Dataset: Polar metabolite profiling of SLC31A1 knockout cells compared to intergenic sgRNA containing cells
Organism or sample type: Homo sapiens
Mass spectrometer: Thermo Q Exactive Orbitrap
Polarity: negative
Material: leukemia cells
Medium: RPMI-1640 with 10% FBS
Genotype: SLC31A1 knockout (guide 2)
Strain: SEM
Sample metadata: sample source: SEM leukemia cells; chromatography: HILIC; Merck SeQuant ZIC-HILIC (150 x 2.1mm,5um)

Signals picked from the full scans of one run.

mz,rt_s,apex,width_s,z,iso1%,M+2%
335.062,552,7.6e5,14,-,-,-
325.058,552,4.9e5,25,-,-,-
223.046,552,3.6e5,18,-,-,-
313.056,552,2.3e5,17,-,-,-
335.079,552,1.7e5,36,-,-,-
219.969,552,8.7e4,10,-,-,-
395.064,552,8.4e4,8,-,-,-
346.056,553,9.2e5,10,1,26,-
321.081,553,2.9e5,16,-,-,-
151.040,553,1.3e5,24,-,-,-
311.062,553,1.1e5,15,-,-,-
339.006,553,9.3e4,32,-,-,-
357.047,553,8.6e4,20,-,-,-
425.094,554,1.4e5,16,-,-,-
153.946,554,1.2e5,32,-,-,-
423.078,554,1.1e5,22,-,-,-
416.947,554,8.6e4,34,-,-,-
259.046,555,1.3e6,13,1,14,-
127.051,555,9.2e5,5,-,-,-
166.054,555,7.0e5,174,-,-,-
169.008,555,3.8e5,226,-,-,-
143.108,555,2.8e5,175,-,-,-
343.068,555,2.6e5,18,-,-,-
358.024,555,2.3e5,15,-,-,-
241.036,555,2.3e5,17,-,-,-
433.079,555,2.2e5,12,-,-,-
153.990,555,2.1e5,14,-,-,-
308.051,555,1.9e5,28,-,-,-
281.030,555,1.2e5,30,-,-,-
102.056,555,9.7e4,17,-,-,-
586.993,555,9.6e4,24,-,-,-
71.014,556,1.2e6,18,-,-,-
540.053,556,7.1e5,13,1,20,-
395.083,556,1.9e5,16,-,-,-
171.041,556,1.7e5,12,-,-,-
662.104,558,1.3e6,12,1,26,-
451.073,558,1.8e5,8,-,-,-
304.068,558,9.9e4,10,-,-,-
127.051,559,1.3e6,6,-,-,-
346.992,559,1.1e6,21,1,19,7
